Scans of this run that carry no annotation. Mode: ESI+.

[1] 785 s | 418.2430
401.3982;100 / 127.1321;67 / 275.0967;64 / 293.1454;42 / 402.2243;21 / 85.1177;17 / 359.1852;13 / 363.1475;12 / 361.2694;9 / 383.3296;8 / 149.1170;8 / 261.1945;8 / 289.2317;7 / 375.3067;6 / 113.1194;6 / 391.3981;6 / 331.3901;6 / 305.2357;6 / 400.3942;6 / 373.3990;5 / 377.3815;5 / 153.0932;4 / 384.3460;4 / 307.3387;4 / 317.3910;4 / 335.3689;4 / 195.2006;4 / 205.2603;3

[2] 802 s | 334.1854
317.1932;100 / 316.2592;61 / 101.1387;30 / 113.0764;27 / 169.1372;26 / 171.2173;23 / 299.1079;19 / 99.0614;19 / 215.1446;18 / 109.0556;16 / 157.1662;15 / 111.0302;13 / 149.0829;12 / 292.2657;11 / 274.1864;10 / 276.1989;9 / 141.1048;9 / 187.1888;8 / 257.2823;8 / 155.1364;7 / 204.2216;7 / 167.1354;7 / 271.2009;6 / 151.1109;6 / 164.2047;6 / 267.2133;6 / 81.0163;5 / 306.3806;5

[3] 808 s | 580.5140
562.4547;100 / 423.3442;68 / 283.1293;41 / 563.4660;18 / 184.0539;17 / 422.7258;4 / 177.0701;4 / 273.1739;4 / 133.0335;3

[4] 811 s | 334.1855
317.2225;100 / 316.2889;54 / 101.1305;26 / 169.1396;22 / 171.1617;21 / 149.0702;19 / 113.0604;18 / 123.1621;17 / 99.0924;13 / 299.2692;12 / 274.3310;10 / 215.1830;9 / 157.1527;8 / 167.1115;8 / 298.1870;7 / 259.1231;6 / 155.1287;6 / 228.8859;5 / 243.0037;5 / 276.1320;5 / 204.2252;5 / 257.1545;5 / 271.1702;5 / 131.1032;4 / 246.2885;4 / 121.1301;4 / 289.3064;4 / 187.2260;4

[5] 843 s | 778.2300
743.1924;100 / 505.2112;28 / 760.5997;25 / 759.6525;18 / 503.1140;16 / 447.1918;14 / 695.5897;14 / 504.1370;13 / 431.1707;11 / 445.2243;11 / 371.2014;10 / 429.2015;10 / 373.1852;9 / 742.1232;9 / 521.2407;8 / 696.7296;7 / 357.1413;7 / 717.3635;7 / 372.1343;7 / 297.1024;7 / 430.1975;7 / 647.4528;6 / 281.0143;6 / 718.4713;6 / 299.0403;6 / 446.2447;5 / 727.2549;5 / 355.1544;5

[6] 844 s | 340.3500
323.3585;100 / 322.3512;26 / 303.3488;4 / 227.2518;3 / 241.2812;3 / 255.2844;3 / 213.2364;3 / 283.3345;3 / 150.1913;2

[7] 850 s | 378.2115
360.3016;100 / 361.2457;78 / 99.0787;56 / 157.1041;50 / 343.2743;47 / 97.0397;46 / 115.0652;43 / 123.1119;42 / 248.1632;30 / 141.1192;27 / 113.0663;24 / 101.1121;23 / 111.1253;22 / 359.2898;19 / 318.2392;17 / 342.3281;17 / 290.1649;16 / 155.1162;13 / 125.1175;12 / 289.2726;11 / 317.1821;10 / 159.1229;10 / 316.2302;9 / 171.1426;9 / 169.2087;9 / 181.2317;9 / 137.0539;9 / 98.0487;9

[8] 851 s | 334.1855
317.1856;100 / 316.2017;62 / 169.0694;26 / 97.0385;23 / 171.1110;21 / 101.0886;20 / 157.1200;19 / 149.0910;18 / 167.0904;17 / 115.0829;17 / 215.1055;17 / 123.0770;16 / 113.0546;14 / 299.2640;14 / 111.1262;13 / 274.1396;13 / 109.0700;11 / 139.1302;8 / 131.1257;8 / 257.1750;6 / 204.1972;6 / 225.0372;5 / 141.1759;5 / 125.0190;5 / 227.1099;5 / 260.2015;5 / 289.1213;5 / 137.0399;4

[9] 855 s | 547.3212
529.5251;100 / 530.4497;64 / 528.7111;31 / 210.1489;27 / 487.3728;19 / 459.3680;17 / 417.2586;16 / 511.5509;15 / 489.3124;13 / 512.5002;11 / 503.4742;9 / 501.5971;9 / 227.1307;7 / 485.3784;6 / 415.3743;6 / 435.3814;6 / 283.2336;6 / 309.3517;6 / 473.3658;6 / 447.3951;5 / 211.1264;5 / 471.3453;5 / 177.1452;5 / 443.4240;5 / 305.2614;4 / 377.3168;4 / 539.0215;4 / 347.2004;4

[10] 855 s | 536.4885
239.1487;100 / 133.0858;97 / 177.1120;20 / 151.0963;11 / 195.1226;11 / 379.3043;4 / 299.0614;3 / 281.0513;2

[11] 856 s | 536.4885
379.2767;100 / 519.4493;43 / 239.1154;38 / 518.5392;9 / 133.0137;4 / 273.2075;4 / 221.1167;2

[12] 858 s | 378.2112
114.0699;100 / 96.0765;23 / 360.3118;18 / 361.2180;14 / 99.0771;10 / 115.0228;9 / 248.0421;8 / 157.0882;7 / 97.0798;7 / 141.0789;6 / 123.1125;5 / 101.1295;5 / 113.1215;4 / 318.1989;4 / 111.0746;4 / 359.2806;4 / 195.1778;3 / 142.1282;2 / 320.1717;2 / 332.2616;2 / 343.2660;2

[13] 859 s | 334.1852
317.1827;100 / 316.1542;54 / 97.0303;32 / 169.1613;28 / 101.0798;24 / 171.1656;24 / 157.1837;20 / 215.2046;20 / 113.0986;19 / 115.1261;17 / 149.1023;15 / 99.1031;13 / 167.0690;13 / 122.9915;11 / 109.0920;11 / 111.1339;11 / 131.0506;10 / 288.2453;10 / 276.2133;9 / 257.2622;8 / 246.2376;8 / 204.2398;8 / 299.1230;8 / 274.2204;7 / 267.2631;7 / 306.0885;7 / 292.1910;6 / 248.1231;6

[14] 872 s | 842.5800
702.4077;100 / 824.7899;73 / 782.6177;61 / 807.4637;58 / 784.6513;56 / 781.8876;51 / 825.3912;51 / 662.5474;48 / 367.3586;46 / 724.5932;38 / 765.6392;35 / 828.4552;34 / 526.2481;31 / 362.3036;27 / 501.1908;27 / 484.4129;26 / 783.7303;26 / 498.3799;26 / 493.7495;25 / 609.5649;23 / 380.3567;23 / 788.6882;22 / 572.4180;22 / 652.3093;21 / 206.2202;20 / 465.1798;19 / 570.6649;19 / 824.0256;19

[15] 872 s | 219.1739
219.1702;100 / 203.2164;43 / 201.1522;15 / 159.1382;6 / 123.0995;4 / 161.1735;3 / 137.1486;2 / 135.1715;2 / 160.1795;1 / 113.1059;1 / 149.1717;1 / 178.1704;1

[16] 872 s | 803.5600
219.1741;100 / 220.1776;82 / 184.0733;24 / 221.1799;14 / 116.9436;4 / 760.0589;4 / 553.9433;3 / 109.1326;3 / 703.3702;3 / 260.2378;3 / 630.1447;3 / 525.0699;3 / 455.3043;3 / 669.1599;3

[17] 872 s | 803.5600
219.1558;100 / 220.1475;74 / 786.4983;63 / 221.1547;18 / 785.5040;15 / 730.4731;13 / 203.0946;6 / 729.5834;5 / 784.6223;5 / 204.1782;4 / 561.3704;3 / 673.3126;2 / 562.3240;2

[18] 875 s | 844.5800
724.5994;100 / 826.7147;41 / 785.4916;20 / 784.4581;18 / 827.7981;11 / 714.0318;8 / 808.7191;8 / 786.5877;7 / 714.6400;7 / 783.5255;7 / 672.7179;7 / 770.7637;7 / 642.6313;6 / 656.6287;6 / 311.2306;6 / 807.7135;6 / 768.6196;6 / 756.3546;6 / 809.7135;6 / 812.8184;5 / 309.1913;5 / 644.4412;5 / 626.0624;5 / 354.2745;5 / 502.4658;5 / 759.5525;5 / 630.2145;5 / 411.3474;5

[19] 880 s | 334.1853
317.2688;100 / 316.3040;60 / 101.0769;34 / 97.1158;33 / 171.1265;31 / 109.0863;26 / 115.1091;26 / 169.2019;24 / 149.1050;24 / 215.1605;22 / 274.2544;20 / 157.0573;19 / 299.2425;13 / 167.1578;11 / 123.1296;10 / 289.3535;10 / 271.2846;9 / 276.1190;8 / 306.2332;8 / 99.1343;7 / 127.1474;7 / 257.2466;7 / 204.1394;7 / 131.1325;6 / 288.2886;6 / 137.1526;6 / 183.2092;5 / 243.1447;5

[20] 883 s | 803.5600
184.0730;100 / 219.1744;19 / 220.1773;11 / 624.4360;10 / 185.0766;9 / 683.5077;6 / 123.0410;6 / 500.4466;4 / 197.0758;3 / 267.1184;3 / 137.0573;3 / 253.1040;3 / 649.4926;3 / 608.0237;3 / 447.9055;3 / 253.1418;3 / 517.6037;3 / 456.7837;3 / 682.2427;3 / 327.2782;2 / 647.0957;2 / 156.8365;2 / 657.3315;2 / 342.1360;2 / 311.6948;2 / 751.4146;2 / 437.3104;2 / 296.9474;2

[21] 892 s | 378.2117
360.2785;100 / 361.2419;71 / 99.0741;61 / 115.0714;52 / 359.4455;46 / 157.1717;41 / 123.1589;35 / 113.0923;35 / 111.0238;34 / 141.0114;33 / 248.2865;28 / 97.0844;27 / 343.2515;24 / 318.3519;21 / 101.0770;20 / 231.2241;20 / 142.1545;16 / 342.0937;13 / 181.1647;13 / 155.1463;11 / 334.2100;10 / 171.1205;10 / 224.2074;10 / 117.1125;10 / 139.0606;9 / 290.3387;9 / 289.2505;8 / 331.3507;8

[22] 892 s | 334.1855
316.2967;100 / 317.2759;94 / 171.2216;36 / 215.1334;31 / 113.0980;30 / 299.3002;26 / 115.1205;26 / 157.1070;22 / 109.1453;21 / 169.0817;20 / 274.2103;20 / 125.0642;18 / 187.1852;17 / 111.0506;15 / 257.1089;13 / 167.0987;11 / 276.2114;10 / 204.1855;10 / 272.2727;9 / 141.1264;9 / 131.1183;8 / 247.2825;8 / 189.1014;8 / 139.1638;8 / 143.0640;7 / 267.2902;7 / 292.2043;6 / 306.8415;6

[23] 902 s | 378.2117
360.3071;100 / 361.2479;72 / 99.0752;61 / 157.0185;53 / 115.1532;43 / 97.0669;33 / 248.2091;30 / 123.1322;30 / 141.0652;28 / 318.2744;28 / 111.0616;24 / 101.1236;21 / 359.3879;19 / 343.2561;15 / 231.2097;12 / 369.3918;12 / 316.9608;10 / 125.1026;10 / 155.1651;10 / 342.2640;10 / 142.1633;9 / 319.2360;9 / 137.1713;8 / 195.1430;8 / 143.1733;8 / 320.3583;8 / 139.1534;7 / 171.1782;7

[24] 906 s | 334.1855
317.1653;100 / 316.1304;96 / 169.0462;35 / 113.0775;31 / 171.1225;28 / 101.0255;28 / 274.1776;27 / 149.1490;27 / 115.0270;26 / 215.0751;25 / 299.2659;21 / 167.0996;18 / 111.0746;17 / 139.1112;16 / 298.3687;14 / 141.1543;14 / 271.2231;13 / 187.1765;12 / 157.1906;12 / 123.0611;11 / 257.1473;11 / 183.0513;10 / 276.0991;9 / 204.1871;8 / 155.2013;8 / 290.2017;8 / 256.1199;8 / 137.1065;8

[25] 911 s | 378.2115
360.2987;100 / 361.1968;72 / 115.0766;61 / 248.0920;50 / 99.0447;48 / 97.0422;37 / 157.1241;37 / 123.0606;30 / 113.0163;29 / 141.1169;25 / 318.3188;21 / 111.0595;19 / 101.1079;19 / 359.4107;16 / 227.0877;11 / 171.1942;11 / 142.1652;11 / 139.1245;10 / 155.1632;10 / 343.2029;10 / 85.0829;10 / 231.2039;10 / 137.0537;9 / 342.2558;9 / 333.3832;8 / 320.1566;8 / 181.1335;8 / 264.2685;8

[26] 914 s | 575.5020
319.2426;100 / 263.2253;83 / 239.2258;50 / 501.4496;23 / 245.1920;21 / 163.1287;16 / 175.1940;16 / 519.5688;11 / 177.2002;10 / 301.2131;10 / 123.0727;9 / 147.1048;9 / 221.2093;9 / 313.2822;9 / 149.1066;9 / 189.2143;9 / 557.4887;8 / 135.0592;8 / 249.2433;7 / 121.0839;7 / 133.0825;7 / 151.1578;6 / 235.1344;6 / 145.0312;6 / 191.1341;6 / 203.2385;5 / 517.4543;5 / 165.1954;5

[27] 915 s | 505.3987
487.5916;100 / 488.4059;28 / 445.3118;26 / 447.3287;24 / 469.4102;18 / 375.2784;13 / 461.3466;13 / 486.7831;13 / 417.4338;11 / 391.2180;9 / 459.5029;9 / 470.2657;8 / 428.0774;8 / 496.9582;8 / 401.1624;8 / 237.1619;7 / 403.2709;7 / 443.4131;7 / 319.2578;7 / 359.1835;6 / 249.1819;6 / 405.4081;6 / 433.3009;5 / 291.0913;5 / 363.2562;5 / 305.2058;5 / 335.3194;5 / 463.3601;5

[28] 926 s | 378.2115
360.3466;100 / 361.3198;71 / 115.0407;52 / 157.0729;42 / 97.1239;32 / 318.2176;27 / 248.2053;26 / 111.0685;25 / 123.1578;24 / 101.0842;23 / 155.1688;20 / 109.1277;14 / 343.1937;12 / 195.1639;11 / 342.3180;10 / 171.1837;10 / 320.3033;10 / 95.1274;9 / 85.1214;8 / 319.3322;8 / 137.0928;8 / 290.2355;7 / 289.3204;7 / 197.1465;7 / 165.1238;6 / 350.3510;6 / 311.3172;6 / 159.1094;6

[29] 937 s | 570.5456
272.3051;100 / 225.2143;46 / 553.4604;18 / 328.3841;16 / 496.5910;15 / 135.1205;8 / 123.1345;5 / 552.4130;5 / 207.1580;5 / 149.1649;4 / 121.1628;4 / 163.1559;3 / 514.6555;3

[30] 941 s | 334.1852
317.1855;100 / 316.2648;43 / 169.1712;29 / 171.1761;29 / 215.1541;25 / 101.0439;19 / 112.9696;16 / 157.0141;16 / 115.0927;16 / 111.0357;16 / 299.2348;13 / 149.0910;13 / 167.1573;13 / 141.1394;12 / 125.0007;11 / 109.0276;11 / 131.0192;10 / 288.2599;10 / 257.1817;8 / 123.1324;7 / 298.3309;7 / 274.2263;6 / 183.2335;5 / 292.2592;5 / 201.1930;5 / 246.2172;4 / 245.1777;4 / 187.2105;4

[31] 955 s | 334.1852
317.1817;100 / 316.2677;66 / 215.1861;30 / 171.1050;28 / 149.1671;25 / 169.1987;24 / 157.1067;23 / 299.1566;22 / 115.1387;19 / 271.3129;18 / 167.1872;16 / 113.1505;15 / 204.2234;11 / 274.3027;11 / 246.3008;10 / 298.2035;9 / 127.1362;8 / 131.1273;8 / 278.2166;8 / 187.2179;8 / 183.1906;8 / 153.1856;7 / 164.1615;7 / 276.2704;7 / 145.0803;7 / 257.2879;6 / 141.1312;6 / 229.2248;6

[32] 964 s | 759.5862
700.5939;100 / 699.5647;84 / 741.6348;68 / 629.4403;48 / 701.5300;43 / 502.9727;39 / 504.1566;34 / 281.0957;33 / 742.6188;32 / 618.7107;29 / 341.1146;25 / 281.9886;24 / 729.5334;23 / 571.5336;21 / 429.0803;16 / 430.1439;15 / 573.1216;14 / 635.5768;14 / 425.4674;14 / 457.2070;13 / 574.7472;13 / 724.6308;13 / 697.7294;13 / 730.6674;12 / 683.6845;12 / 685.4963;12 / 497.2843;11 / 555.3685;11

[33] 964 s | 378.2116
360.3251;100 / 361.1995;69 / 99.0516;53 / 115.1002;42 / 157.1193;39 / 97.0672;39 / 123.1660;29 / 248.1338;28 / 111.1272;28 / 318.1893;28 / 113.0360;27 / 141.1634;25 / 349.3365;25 / 109.1365;14 / 343.3620;13 / 95.0577;13 / 142.1806;12 / 137.1453;11 / 155.0728;10 / 231.2644;10 / 139.0897;9 / 290.2286;9 / 358.3010;9 / 125.1202;8 / 151.1297;8 / 195.1988;7 / 159.1844;7 / 315.3720;7

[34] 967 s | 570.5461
272.3158;100 / 225.2231;47 / 254.3006;18 / 328.3494;18 / 496.5425;13 / 135.1286;7 / 553.4940;6 / 137.1548;6 / 207.2199;5 / 123.1220;3

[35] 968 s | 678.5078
184.0707;100 / 661.5422;75 / 185.0711;13 / 623.4811;8 / 605.5007;5 / 186.0827;4 / 607.5067;4 / 662.6005;2

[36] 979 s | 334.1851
317.2505;100 / 316.2694;91 / 101.0100;40 / 169.0989;36 / 115.0794;35 / 171.1585;34 / 99.0561;31 / 215.2644;30 / 113.0377;29 / 299.1252;27 / 109.0921;21 / 157.1643;20 / 149.1426;17 / 274.1513;15 / 155.1848;14 / 111.0598;14 / 271.2693;12 / 167.1495;12 / 288.3551;12 / 204.1823;12 / 306.3016;12 / 257.2291;11 / 141.1111;11 / 153.1052;10 / 298.3269;9 / 125.0200;8 / 165.1306;7 / 273.1366;7

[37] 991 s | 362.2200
345.1578;100 / 344.2397;29 / 113.1297;20 / 99.0061;17 / 123.0262;13 / 327.1417;13 / 157.1883;12 / 230.8551;10 / 111.1009;8 / 115.1222;8 / 141.1497;7 / 302.1729;7 / 181.1471;6 / 343.2379;5 / 215.2180;5 / 243.2553;5 / 232.0439;4 / 285.2269;4 / 305.1930;4 / 262.2731;4 / 303.1097;4 / 260.2372;4 / 139.1420;4 / 301.2545;3 / 109.0607;3 / 295.1821;3 / 316.3177;3 / 319.0870;3

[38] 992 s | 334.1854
317.2652;100 / 316.2756;84 / 115.1574;41 / 169.0834;36 / 97.0936;35 / 101.0686;34 / 171.2081;30 / 157.0694;24 / 299.1687;23 / 109.1214;21 / 149.1611;20 / 274.2283;18 / 204.1069;16 / 113.1198;15 / 298.2643;14 / 123.1095;14 / 276.1377;13 / 131.1459;11 / 167.0120;10 / 288.2470;10 / 127.1622;10 / 141.0848;10 / 111.1262;10 / 153.1144;9 / 243.2569;9 / 259.2662;8 / 275.0789;8 / 193.1768;7

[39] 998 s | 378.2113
360.3098;100 / 361.2608;70 / 99.1357;53 / 157.1213;38 / 113.0851;34 / 141.1329;33 / 248.2668;29 / 115.1250;26 / 318.2609;15 / 343.2686;14 / 109.0611;12 / 159.1264;11 / 303.2145;10 / 131.1281;9 / 179.1627;9 / 203.0891;9 / 332.2976;9 / 195.2422;8 / 302.2729;8 / 350.3594;8 / 127.1556;7 / 193.1935;7 / 289.2731;7 / 290.3473;7 / 320.1943;7 / 333.3279;6 / 311.3334;6 / 319.2989;6

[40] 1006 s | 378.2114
361.2300;100 / 360.3075;82 / 99.0874;46 / 157.0194;45 / 97.1204;43 / 115.0745;41 / 111.1040;39 / 113.0889;38 / 248.2207;36 / 318.1670;35 / 141.0952;29 / 342.2979;19 / 137.0876;17 / 131.0766;15 / 343.2255;14 / 142.1639;13 / 95.0716;13 / 231.1566;12 / 165.0660;11 / 289.1338;10 / 246.9253;10 / 319.1677;9 / 125.1428;9 / 155.1932;8 / 215.2213;8 / 311.1164;8 / 332.2786;8 / 116.9812;8

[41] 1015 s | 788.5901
184.0730;100 / 262.2522;15 / 502.3255;7 / 368.1983;4 / 367.1921;4 / 133.0864;3 / 250.2560;3 / 450.3011;2 / 123.0821;2 / 633.6980;2

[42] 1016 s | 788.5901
730.5800;100 / 788.5814;19 / 771.6378;12 / 770.6489;8 / 184.1155;7 / 729.6201;6 / 502.3397;5 / 608.6219;5 / 728.6656;4 / 753.5121;4 / 626.5211;3 / 262.2871;2

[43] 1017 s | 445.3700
427.3644;100 / 289.3072;56 / 307.3043;43 / 409.3553;25 / 139.0565;18 / 417.4102;16 / 403.3803;15 / 221.0927;12 / 399.3641;11 / 219.1712;11 / 319.2524;11 / 428.2774;10 / 429.1332;9 / 333.3338;9 / 385.2871;9 / 305.1853;9 / 347.2682;8 / 165.1123;8 / 193.0750;7 / 361.3420;7 / 389.3058;7 / 233.2447;7 / 375.3209;6 / 291.2627;6 / 217.1069;6 / 231.1078;6 / 287.3145;6 / 177.1264;6

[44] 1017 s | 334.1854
317.2690;100 / 316.3233;56 / 97.0867;31 / 169.1586;24 / 171.2121;22 / 149.1118;21 / 113.1367;21 / 99.0989;20 / 167.1760;16 / 274.2179;16 / 141.1436;13 / 215.2400;13 / 157.1391;12 / 298.3713;9 / 271.1803;8 / 204.1795;7 / 151.1601;6 / 276.3469;6 / 292.2409;6 / 257.3228;5 / 137.0918;5 / 290.2047;5 / 187.2120;5 / 227.1194;5 / 183.1962;4 / 241.2675;4 / 289.3103;4 / 127.1074;4

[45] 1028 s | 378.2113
360.2358;100 / 361.1671;72 / 99.0827;63 / 115.1335;38 / 157.1241;37 / 113.1552;32 / 123.0826;32 / 97.0976;30 / 318.3367;27 / 248.1731;24 / 343.2642;20 / 141.1483;16 / 359.2500;15 / 231.1880;12 / 320.3569;11 / 137.0875;10 / 155.1738;10 / 243.2457;10 / 151.1522;10 / 195.1511;8 / 304.3480;8 / 311.3334;8 / 290.2532;8 / 332.2819;8 / 191.1776;8 / 108.9975;7 / 227.2738;7 / 125.1256;7

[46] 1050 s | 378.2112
360.2715;100 / 361.2281;72 / 115.1017;47 / 97.0459;42 / 113.1523;41 / 157.0348;37 / 343.2218;29 / 248.1426;28 / 101.0552;27 / 123.1362;26 / 141.0108;24 / 231.1776;23 / 318.2558;22 / 359.4272;21 / 142.0948;18 / 159.0417;16 / 320.2353;15 / 155.0603;15 / 342.1627;15 / 289.2937;11 / 139.1093;9 / 171.1163;9 / 195.1218;8 / 137.1672;8 / 109.1140;8 / 125.1686;8 / 319.3503;8 / 316.3528;7

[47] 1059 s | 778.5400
595.4696;100 / 719.4622;58 / 146.9818;51 / 778.5350;33 / 573.4872;28 / 463.2219;3 / 596.4777;3

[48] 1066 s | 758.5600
184.0911;100 / 185.0559;23 / 186.0607;5

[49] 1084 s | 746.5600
184.0979;100 / 185.0528;22 / 622.6196;10 / 186.0795;6 / 621.6998;5 / 729.7418;4

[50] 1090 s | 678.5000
537.4774;100 / 184.0732;26 / 536.4753;15 / 535.4694;9 / 678.4904;8 / 95.0849;5 / 133.0855;5 / 109.1006;4 / 97.1009;3 / 209.1909;3 / 121.1010;3 / 210.1933;3 / 291.2299;3 / 96.0886;3 / 297.9578;2 / 568.4971;2 / 397.1792;2 / 121.9560;2 / 135.1170;2 / 199.2293;2 / 655.9992;2

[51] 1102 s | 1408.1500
703.8385;100 / 704.7206;92 / 887.7821;80 / 886.8950;55 / 888.7366;20 / 705.6677;19 / 886.2427;6 / 718.7448;4 / 717.7576;4 / 686.7427;3 / 685.7158;3

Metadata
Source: Homo sapiens
Instrument: LTQ Velos ETD
Study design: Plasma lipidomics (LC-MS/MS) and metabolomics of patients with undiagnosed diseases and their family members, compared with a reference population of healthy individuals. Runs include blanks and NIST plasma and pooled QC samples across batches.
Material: blood plasma
Method: LC-MS/MS lipidomics, positive mode
Dataset: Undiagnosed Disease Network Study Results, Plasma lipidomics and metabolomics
